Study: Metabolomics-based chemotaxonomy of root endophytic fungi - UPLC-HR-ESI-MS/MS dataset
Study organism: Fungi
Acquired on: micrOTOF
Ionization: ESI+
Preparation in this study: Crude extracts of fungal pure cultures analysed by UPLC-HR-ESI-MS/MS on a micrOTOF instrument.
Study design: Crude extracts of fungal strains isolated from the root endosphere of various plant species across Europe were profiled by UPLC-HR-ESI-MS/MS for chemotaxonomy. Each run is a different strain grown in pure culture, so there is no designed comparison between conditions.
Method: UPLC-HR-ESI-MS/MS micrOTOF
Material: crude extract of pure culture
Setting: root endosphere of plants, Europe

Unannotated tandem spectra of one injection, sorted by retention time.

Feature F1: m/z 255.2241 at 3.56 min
++++ 60-100%	119.074 / 119.081 / 119.088
+++ 25-60%	97.090 / 97.096 / 107.084 / 107.091 / 121.092 / 121.099 / 123.078 / 123.085 / 123.106 / 123.113 / 135.118

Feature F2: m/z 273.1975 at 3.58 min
++++ 60-100%	255.069
+++ 25-60%	105.076 / 167.080 / 197.056 / 199.076 / 214.052 / 227.067 / 243.053
++ 5-25%	114.089 / 141.066 / 160.079 / 161.052 / 203.066 / 215.057

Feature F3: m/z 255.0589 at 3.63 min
++++ 60-100%	139.111
+++ 25-60%	95.079 / 95.085 / 95.091 / 97.059 / 105.070 / 109.098 / 123.078 / 135.037 / 181.113
++ 5-25%	97.052 / 97.065 / 119.088 / 121.120

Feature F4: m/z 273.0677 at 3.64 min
++++ 60-100%	97.059 / 97.065 / 107.084 / 107.091 / 119.074 / 119.081 / 119.088 / 181.054 / 181.062 / 181.071 / 212.041
+++ 25-60%	145.077 / 182.063 / 212.050

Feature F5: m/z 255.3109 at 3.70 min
++++ 60-100%	99.039 / 99.046 / 119.074 / 119.081 / 121.099 / 121.106 / 143.019 / 158.980
+++ 25-60%	106.074 / 121.092 / 124.088 / 133.096 / 138.057 / 155.065

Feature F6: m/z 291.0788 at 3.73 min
++++ 60-100%	227.077 / 255.059
+++ 25-60%	119.039 / 122.030 / 123.015 / 133.088 / 149.027 / 169.048 / 209.074 / 213.050 / 215.057 / 227.029 / 243.063 / 269.259

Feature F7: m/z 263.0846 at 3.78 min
++++ 60-100%	118.942 / 160.030
+++ 25-60%	107.078 / 109.098 / 112.966 / 116.928 / 122.065 / 123.113 / 133.059 / 134.028 / 135.081 / 174.064 / 179.068
++ 5-25%	102.128

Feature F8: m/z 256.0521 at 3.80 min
++++ 60-100%	95.079 / 95.085 / 95.091 / 109.065 / 123.078 / 142.078 / 142.086
+++ 25-60%	95.073 / 109.071 / 109.098 / 121.029 / 123.071 / 123.085 / 159.100

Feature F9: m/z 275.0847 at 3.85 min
++++ 60-100%	215.066
+++ 25-60%	149.020 / 151.034 / 216.064 / 217.074 / 227.057 / 229.081 / 257.071
++ 5-25%	107.084 / 116.058 / 211.062 / 214.052 / 215.113 / 242.044

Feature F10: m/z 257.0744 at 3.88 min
++++ 60-100%	151.026 / 151.034 / 184.040 / 184.048 / 201.080 / 214.043 / 257.071
+++ 25-60%	96.085 / 99.052 / 133.008 / 133.015 / 169.106 / 212.198 / 214.034

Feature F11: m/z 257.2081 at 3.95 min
++++ 60-100%	95.048 / 97.059 / 97.065 / 97.071 / 97.077 / 107.084
+++ 25-60%	95.042 / 95.085 / 95.091 / 109.098 / 110.069 / 119.081 / 121.092 / 121.099

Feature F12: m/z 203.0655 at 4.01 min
++++ 60-100%	109.091 / 109.098 / 125.009 / 125.016 / 125.023 / 157.056 / 157.064
+++ 25-60%	97.974 / 100.925 / 116.058 / 116.065 / 130.065 / 130.072 / 130.080

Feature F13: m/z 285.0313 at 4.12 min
++++ 60-100%	133.096 / 189.044 / 201.044 / 257.031
+++ 25-60%	95.079 / 95.085 / 107.091 / 131.081 / 155.049 / 171.035 / 183.033 / 211.034 / 229.052

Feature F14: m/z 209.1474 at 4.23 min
++++ 60-100%	95.079 / 95.085 / 105.063 / 107.084
+++ 25-60%	95.091 / 97.052 / 97.059 / 97.065 / 108.092 / 109.098 / 121.106 / 122.108 / 133.074 / 143.079

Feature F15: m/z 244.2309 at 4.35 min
++++ 60-100%	97.962 / 102.122 / 105.063 / 105.070 / 105.076 / 143.057 / 143.064 / 143.072 / 143.079 / 143.087 / 171.035 / 171.044
+++ 25-60%	97.968 / 179.059

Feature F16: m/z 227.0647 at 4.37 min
++++ 60-100%	95.073 / 95.079 / 98.957 / 98.964 / 98.970 / 105.063 / 106.074 / 106.081 / 110.102 / 110.109 / 133.998 / 162.086 / 171.060 / 171.069

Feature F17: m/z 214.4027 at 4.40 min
++++ 60-100%	116.065 / 145.092 / 145.100 / 145.107
+++ 25-60%	97.040 / 100.932 / 100.938 / 107.005 / 107.012 / 109.098 / 113.054 / 116.058 / 116.072 / 123.008

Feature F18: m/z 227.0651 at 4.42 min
++++ 60-100%	95.079 / 95.085 / 107.078 / 107.084 / 147.018
+++ 25-60%	131.045 / 147.011 / 152.058 / 165.050 / 165.059 / 173.135 / 187.024 / 187.033 / 194.054

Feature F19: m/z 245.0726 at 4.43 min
++++ 60-100%	97.968 / 97.974 / 102.122 / 141.005 / 141.013 / 146.027 / 146.034 / 171.035 / 171.044 / 171.052 / 171.060
+++ 25-60%	102.128 / 144.046 / 169.073

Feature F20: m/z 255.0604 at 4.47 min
++++ 60-100%	97.058 / 97.065 / 109.058 / 109.065 / 119.081 / 119.088 / 123.071 / 123.078 / 123.085
+++ 25-60%	97.052 / 97.071 / 99.039 / 105.070 / 109.071

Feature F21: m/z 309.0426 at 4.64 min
++++ 60-100%	189.044
+++ 25-60%	105.070 / 171.035
++ 5-25%	95.054 / 121.071 / 145.092 / 147.041 / 161.052 / 173.026 / 177.093 / 190.050 / 200.072 / 215.085 / 217.055

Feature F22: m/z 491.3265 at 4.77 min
++++ 60-100%	107.084 / 119.088 / 125.094 / 185.127 / 337.094 / 411.652 / 411.678
+++ 25-60%	109.098 / 133.096 / 135.118 / 160.119 / 239.177 / 411.755 / 419.303

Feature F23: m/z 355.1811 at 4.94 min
++++ 60-100%	119.081 / 157.096 / 183.110
+++ 25-60%	145.054 / 169.106 / 170.106 / 197.119 / 209.129 / 213.106 / 229.100 / 239.148 / 266.100 / 281.153 / 285.042

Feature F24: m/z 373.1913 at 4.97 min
++++ 60-100%	145.092 / 145.100 / 145.107 / 171.110 / 185.118 / 185.127 / 209.119 / 209.129 / 265.179 / 265.189 / 265.199 / 295.156 / 295.167
+++ 25-60%	145.084

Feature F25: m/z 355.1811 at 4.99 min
++++ 60-100%	111.077 / 111.084 / 111.090 / 118.085 / 118.092 / 125.059 / 157.096 / 157.104 / 159.108 / 159.116 / 171.102 / 173.126 / 201.161 / 242.113

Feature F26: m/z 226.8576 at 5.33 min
++++ 60-100%	95.085 / 111.043 / 113.101 / 134.020 / 136.042 / 149.058
+++ 25-60%	95.091 / 98.989 / 98.995 / 104.063 / 109.071 / 119.074 / 181.071 / 190.988

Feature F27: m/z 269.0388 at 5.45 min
++++ 60-100%	185.049 / 269.040
+++ 25-60%	107.078 / 121.099 / 157.056 / 195.038 / 213.050 / 241.037
++ 5-25%	129.089 / 167.047 / 217.898

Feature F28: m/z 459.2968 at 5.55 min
++++ 60-100%	107.084 / 123.113 / 185.127 / 411.652 / 411.678 / 411.755 / 459.293
+++ 25-60%	121.099 / 133.096 / 137.096 / 173.135 / 175.104 / 191.137 / 441.289

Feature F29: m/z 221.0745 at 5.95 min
++++ 60-100%	190.997
+++ 25-60%	107.051 / 154.023 / 209.009
++ 5-25%	108.059 / 129.053 / 141.066 / 149.058 / 154.086 / 157.056 / 160.046 / 163.139 / 175.071 / 210.002

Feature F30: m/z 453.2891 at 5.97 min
++++ 60-100%	119.081 / 149.128 / 411.652 / 411.678
+++ 25-60%	109.065 / 109.071 / 119.088 / 121.106 / 133.096 / 137.104 / 149.120 / 149.136 / 161.125 / 411.755

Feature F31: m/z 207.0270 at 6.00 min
++++ 60-100%	95.079 / 95.085 / 101.034 / 101.040 / 105.070 / 107.045 / 121.057 / 121.106 / 121.113 / 133.015 / 164.056 / 179.008 / 179.017 / 191.990

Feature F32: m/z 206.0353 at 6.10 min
++++ 60-100%	135.066 / 145.061
+++ 25-60%	97.021 / 97.027 / 97.033 / 131.045 / 133.096 / 146.080
++ 5-25%	155.944 / 183.007

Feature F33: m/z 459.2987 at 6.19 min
++++ 60-100%	109.098 / 411.652 / 411.678
+++ 25-60%	107.078 / 135.074 / 135.118 / 145.100 / 159.124 / 161.125 / 171.118 / 189.158 / 337.105 / 411.755 / 423.279

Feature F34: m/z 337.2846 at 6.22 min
++++ 60-100%	107.084 / 109.098 / 129.075 / 195.091 / 223.065
+++ 25-60%	104.946 / 119.081 / 137.133 / 167.096 / 241.146 / 252.086 / 265.075 / 273.086 / 295.069

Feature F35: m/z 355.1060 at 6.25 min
++++ 60-100%	145.107 / 147.126 / 147.134 / 153.094 / 155.041 / 161.125 / 161.133 / 171.118 / 177.034 / 177.042 / 207.113 / 238.088 / 333.152 / 333.164

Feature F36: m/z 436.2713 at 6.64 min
++++ 60-100%	119.081 / 119.088 / 159.100 / 159.108 / 159.116 / 173.118 / 173.126 / 173.135 / 189.167 / 411.652 / 411.678 / 411.755
+++ 25-60%	119.074 / 159.084

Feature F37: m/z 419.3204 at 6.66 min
++++ 60-100%	411.652 / 411.678 / 411.755
+++ 25-60%	133.074 / 133.081 / 133.088 / 133.096 / 156.984 / 156.992 / 158.980 / 158.988 / 159.116 / 161.133 / 241.037

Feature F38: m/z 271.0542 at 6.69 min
++++ 60-100%	215.066 / 243.063
+++ 25-60%	95.079 / 99.020 / 99.027 / 102.083 / 111.043 / 117.066 / 151.019 / 197.110 / 212.032 / 229.091 / 244.054 / 256.085

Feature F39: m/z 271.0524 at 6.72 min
++++ 60-100%	195.091 / 243.053 / 271.054
+++ 25-60%	95.091 / 103.126 / 103.132 / 119.081 / 119.088 / 192.122 / 192.131 / 195.082 / 195.100 / 243.043 / 243.063

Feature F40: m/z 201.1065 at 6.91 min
++++ 60-100%	97.968 / 97.974 / 100.925 / 100.932 / 104.056 / 111.043
+++ 25-60%	97.980 / 100.938 / 104.050 / 104.063 / 111.037 / 119.074 / 119.081 / 131.103

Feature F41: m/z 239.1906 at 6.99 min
++++ 60-100%	97.962 / 97.968 / 102.128
+++ 25-60%	97.974 / 168.050 / 183.067 / 196.050 / 210.057
++ 5-25%	97.955 / 147.072 / 148.013 / 149.936 / 155.088 / 167.014

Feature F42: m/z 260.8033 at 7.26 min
++++ 60-100%	114.979 / 114.986 / 155.081 / 155.088 / 156.007 / 156.015 / 171.967 / 211.006
+++ 25-60%	107.045 / 128.959 / 128.966 / 186.139 / 226.006 / 240.062

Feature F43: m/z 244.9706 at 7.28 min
++++ 60-100%	103.132 / 147.088 / 147.095 / 171.027 / 171.035 / 189.044 / 189.053 / 189.062
+++ 25-60%	101.053 / 103.139 / 109.118 / 112.097 / 148.114 / 212.124

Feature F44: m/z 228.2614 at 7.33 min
++++ 60-100%	95.067 / 95.073 / 98.951 / 98.957 / 100.951 / 100.957 / 108.072 / 108.079 / 109.085 / 128.016 / 142.071 / 142.078 / 155.081 / 228.265

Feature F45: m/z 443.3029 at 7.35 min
++++ 60-100%	95.079 / 95.085 / 107.084 / 109.098 / 119.081 / 121.099 / 123.120 / 161.125 / 191.137 / 313.198
+++ 25-60%	133.096 / 173.126 / 201.161 / 425.293

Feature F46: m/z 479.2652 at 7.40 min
++++ 60-100%	109.098 / 133.096 / 133.103 / 135.118 / 145.092 / 147.111 / 147.118 / 149.128 / 149.136 / 159.116 / 217.158 / 217.167 / 411.652 / 411.678

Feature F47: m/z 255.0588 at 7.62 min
++++ 60-100%	227.067
+++ 25-60%	106.081 / 153.015 / 181.088 / 185.049 / 199.067 / 212.041
++ 5-25%	97.033 / 118.030 / 130.950 / 145.061 / 153.070 / 184.100 / 225.100

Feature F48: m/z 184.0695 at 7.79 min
++++ 60-100%	102.122
+++ 25-60%	121.029 / 171.035 / 172.075

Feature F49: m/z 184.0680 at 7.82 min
++++ 60-100%	102.128
+++ 25-60%	97.974 / 103.132 / 116.976 / 126.969
++ 5-25%	97.968 / 106.900 / 115.000 / 155.880 / 180.064

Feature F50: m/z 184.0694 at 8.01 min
++++ 60-100%	102.122
+++ 25-60%	105.056 / 111.070 / 137.074 / 148.965 / 155.896

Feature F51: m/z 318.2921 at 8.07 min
++++ 60-100%	95.079 / 95.085 / 102.122 / 102.128 / 102.135
+++ 25-60%	95.073 / 95.091 / 102.109 / 102.116 / 102.141
++ 5-25%	119.081 / 133.088 / 133.096 / 225.033

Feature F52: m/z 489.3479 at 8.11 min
++++ 60-100%	95.079 / 95.085 / 95.091 / 107.084 / 159.108 / 159.116 / 161.125 / 175.138 / 175.146 / 411.652 / 411.755 / 435.305 / 435.319 / 435.332

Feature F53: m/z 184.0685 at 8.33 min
++++ 60-100%	102.122 / 102.128
+++ 25-60%	102.116 / 102.135 / 131.052
++ 5-25%	98.957 / 98.964 / 99.077 / 107.038 / 113.960 / 126.962 / 126.969 / 131.045 / 131.059

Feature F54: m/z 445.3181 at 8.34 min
++++ 60-100%	95.085 / 119.088 / 121.099 / 149.128 / 163.147 / 411.678 / 411.755
+++ 25-60%	95.079 / 161.125 / 175.138 / 187.137 / 343.231 / 409.297 / 411.652

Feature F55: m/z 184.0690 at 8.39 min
++++ 60-100%	102.128
++ 5-25%	116.901 / 155.880

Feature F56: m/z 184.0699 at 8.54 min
++++ 60-100%	96.072 / 96.079 / 102.122 / 102.128 / 102.135 / 102.141 / 103.126 / 103.132
+++ 25-60%	95.042 / 95.048 / 96.085 / 103.139

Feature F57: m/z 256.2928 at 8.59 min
++++ 60-100%	97.058 / 115.034 / 123.078 / 161.125 / 165.067 / 211.006 / 211.145
+++ 25-60%	97.065 / 107.091 / 109.065 / 112.999 / 142.988 / 205.080 / 228.140

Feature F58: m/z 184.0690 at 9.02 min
++++ 60-100%	102.122 / 102.128
+++ 25-60%	102.116 / 102.135
++ 5-25%	95.942 / 95.948 / 96.933 / 96.940 / 102.141 / 109.058 / 109.065 / 109.071 / 159.092 / 159.100

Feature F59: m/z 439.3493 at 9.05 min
++++ 60-100%	107.084 / 121.092 / 121.099 / 161.117 / 161.125 / 161.133
+++ 25-60%	107.077 / 119.081 / 121.106 / 133.096 / 133.103 / 149.097 / 163.147 / 411.678

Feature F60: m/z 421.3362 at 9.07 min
++++ 60-100%	156.984 / 158.980 / 241.027
+++ 25-60%	160.980 / 243.023 / 411.652 / 411.678 / 411.755
++ 5-25%	139.066 / 149.097 / 158.004 / 162.976 / 252.974 / 272.971

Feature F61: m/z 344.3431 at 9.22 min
++++ 60-100%	102.096 / 120.102
+++ 25-60%	119.060 / 123.113 / 137.141 / 151.058 / 157.096 / 164.969 / 175.979 / 213.904 / 257.989 / 282.048 / 300.306 / 313.186

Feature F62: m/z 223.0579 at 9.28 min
++++ 60-100%	190.997
+++ 25-60%	95.079 / 95.085 / 102.013 / 113.067 / 114.082 / 118.991 / 128.059 / 133.096 / 152.098 / 163.065 / 171.975 / 178.966 / 207.003

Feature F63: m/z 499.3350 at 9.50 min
++++ 60-100%	241.027 / 335.010 / 411.652 / 411.678 / 499.328
+++ 25-60%	125.094 / 143.102 / 157.112 / 220.182 / 243.023 / 252.974 / 275.200 / 337.012 / 411.755

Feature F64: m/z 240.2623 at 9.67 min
++++ 60-100%	102.122
+++ 25-60%	117.981 / 131.081 / 133.103 / 159.076 / 169.089 / 170.098 / 173.093

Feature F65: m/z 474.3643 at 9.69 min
++++ 60-100%	95.079 / 95.085 / 95.091 / 236.132 / 236.142 / 411.652 / 474.359
+++ 25-60%	161.101 / 161.117 / 161.125 / 161.133 / 236.123 / 411.678 / 411.755

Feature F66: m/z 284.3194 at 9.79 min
++++ 60-100%	102.122 / 157.064 / 171.044 / 189.044
+++ 25-60%	105.069 / 107.084 / 109.105 / 158.100 / 159.076 / 171.002 / 207.104

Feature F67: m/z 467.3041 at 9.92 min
++++ 60-100%	467.303
+++ 25-60%	411.652 / 411.678 / 411.755
++ 5-25%	99.077 / 149.050 / 156.976 / 156.984 / 159.076 / 167.047 / 210.131 / 211.136 / 267.116 / 464.301

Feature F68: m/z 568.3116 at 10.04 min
++++ 60-100%	411.652 / 411.678 / 411.755
+++ 25-60%	119.074 / 119.081 / 133.074 / 133.081 / 133.088 / 134.993 / 177.144 / 177.152 / 483.281 / 483.350
++ 5-25%	437.282

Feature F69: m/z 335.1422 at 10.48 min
++++ 60-100%	149.982 / 149.990 / 149.998 / 157.000 / 157.008 / 157.016 / 158.980 / 158.988 / 163.967 / 165.001 / 165.010 / 165.018 / 184.988 / 186.998

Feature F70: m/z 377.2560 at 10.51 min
++++ 60-100%	95.079 / 95.085 / 96.079 / 96.085 / 96.091 / 133.096 / 133.103
+++ 25-60%	95.073 / 95.091 / 105.063 / 105.069 / 108.085 / 109.098 / 109.105

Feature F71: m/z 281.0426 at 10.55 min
++++ 60-100%	95.079 / 95.085 / 95.091
+++ 25-60%	95.073 / 95.098 / 109.091
++ 5-25%	95.067 / 105.011 / 106.946 / 109.085 / 109.098 / 109.105 / 109.111 / 189.044

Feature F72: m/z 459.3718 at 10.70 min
++++ 60-100%	102.045 / 102.051 / 102.058 / 120.067 / 121.099 / 121.106
+++ 25-60%	95.085 / 120.060 / 120.074 / 121.092 / 189.149 / 189.158 / 217.186 / 411.652

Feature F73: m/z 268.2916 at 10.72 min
++++ 60-100%	107.091 / 145.061 / 197.083 / 222.042
+++ 25-60%	102.083 / 125.108 / 147.111 / 153.967 / 155.049 / 167.976 / 182.106 / 184.980 / 208.257

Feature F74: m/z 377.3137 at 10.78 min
++++ 60-100%	108.079 / 157.088 / 157.096 / 157.104
+++ 25-60%	108.072 / 108.085 / 109.091 / 109.098 / 157.112 / 158.100 / 251.159 / 251.169 / 268.956 / 268.967

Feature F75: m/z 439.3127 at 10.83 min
++++ 60-100%	178.160 / 178.168 / 411.652 / 411.678 / 411.755
+++ 25-60%	105.069 / 145.092 / 147.111 / 147.118 / 157.096 / 191.093 / 191.102 / 277.205 / 411.729

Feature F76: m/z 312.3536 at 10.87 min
++++ 60-100%	102.128 / 312.355
+++ 25-60%	95.079 / 95.085 / 189.044
++ 5-25%	95.048 / 95.091 / 97.096 / 139.029 / 142.071 / 154.993 / 171.077 / 174.945 / 273.286

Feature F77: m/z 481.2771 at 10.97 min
++++ 60-100%	102.128 / 411.678 / 411.755
+++ 25-60%	95.079 / 95.085 / 102.122 / 102.135 / 131.074 / 131.081 / 135.111 / 135.118 / 173.026 / 411.652 / 481.272

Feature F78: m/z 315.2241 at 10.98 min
++++ 60-100%	102.122 / 102.128 / 102.135 / 102.141
+++ 25-60%	97.090 / 97.096 / 97.102 / 102.109 / 102.116 / 111.077 / 189.044 / 189.053 / 189.062
++ 5-25%	111.084

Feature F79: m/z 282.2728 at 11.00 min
++++ 60-100%	95.079 / 95.085 / 100.066 / 100.072 / 100.079 / 113.053 / 127.987 / 149.004 / 149.012 / 149.019 / 149.027 / 149.035 / 189.044 / 189.053

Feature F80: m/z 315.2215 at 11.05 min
++++ 60-100%	102.122 / 102.128 / 102.135
+++ 25-60%	102.116 / 102.141 / 107.077
++ 5-25%	95.079 / 95.085 / 107.071 / 107.084 / 130.072 / 135.968 / 175.138 / 190.050

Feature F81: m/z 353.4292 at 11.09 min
++++ 60-100%	95.079 / 95.085 / 95.091 / 109.105 / 137.089 / 137.096
+++ 25-60%	99.039 / 99.046 / 109.098 / 109.111 / 110.102 / 110.108 / 121.099 / 137.081

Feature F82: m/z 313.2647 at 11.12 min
++++ 60-100%	95.079 / 95.085 / 95.091 / 102.122 / 102.128
+++ 25-60%	95.073 / 97.096 / 97.102 / 97.109 / 102.116 / 102.135 / 189.044 / 189.053 / 189.062

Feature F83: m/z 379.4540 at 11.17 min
++++ 60-100%	95.079 / 95.085 / 95.091 / 157.096 / 209.129 / 211.135 / 214.006 / 238.157 / 249.160 / 252.177
+++ 25-60%	97.096 / 107.084 / 121.092 / 169.089

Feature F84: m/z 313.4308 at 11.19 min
++++ 60-100%	102.128
+++ 25-60%	95.098 / 189.044
++ 5-25%	95.073 / 95.079 / 95.085 / 95.091 / 95.104 / 105.063 / 157.104 / 163.147 / 173.035 / 188.992 / 267.023

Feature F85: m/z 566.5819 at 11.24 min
++++ 60-100%	316.307 / 411.652 / 411.678 / 411.755
+++ 25-60%	102.122 / 102.128 / 172.984 / 172.993 / 243.043 / 257.234 / 316.296 / 316.319 / 317.291 / 317.302

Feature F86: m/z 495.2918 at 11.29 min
++++ 60-100%	133.088 / 495.292
+++ 25-60%	369.226 / 411.652 / 411.678 / 411.755
++ 5-25%	98.100 / 136.050 / 140.064 / 145.099 / 147.111 / 151.104 / 189.140 / 303.318

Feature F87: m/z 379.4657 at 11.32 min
++++ 60-100%	95.079 / 95.085 / 121.092 / 121.099 / 121.106 / 122.101 / 122.108 / 155.080 / 252.177
+++ 25-60%	95.073 / 108.092 / 135.118 / 155.088 / 252.167

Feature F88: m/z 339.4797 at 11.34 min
++++ 60-100%	95.079 / 95.085 / 97.090 / 97.096 / 97.102
+++ 25-60%	95.073 / 97.109 / 107.084 / 121.092 / 121.099 / 129.046 / 158.972 / 158.980 / 158.988

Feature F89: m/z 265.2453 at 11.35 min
++++ 60-100%	97.968 / 159.108 / 159.116 / 189.997 / 190.006
+++ 25-60%	97.974 / 98.989 / 119.990 / 121.092 / 167.984 / 167.992 / 169.073 / 171.992 / 174.995

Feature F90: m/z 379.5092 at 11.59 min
++++ 60-100%	158.988 / 165.050 / 195.109 / 213.997 / 253.176
+++ 25-60%	133.103 / 143.079 / 155.896 / 197.119 / 225.157 / 237.148 / 249.190 / 335.091 / 347.232

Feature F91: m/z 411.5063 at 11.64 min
++++ 60-100%	95.079 / 95.085 / 109.098 / 123.113 / 135.118 / 149.128 / 223.151 / 281.185
+++ 25-60%	95.073 / 95.091 / 185.127 / 233.155 / 295.189 / 309.220
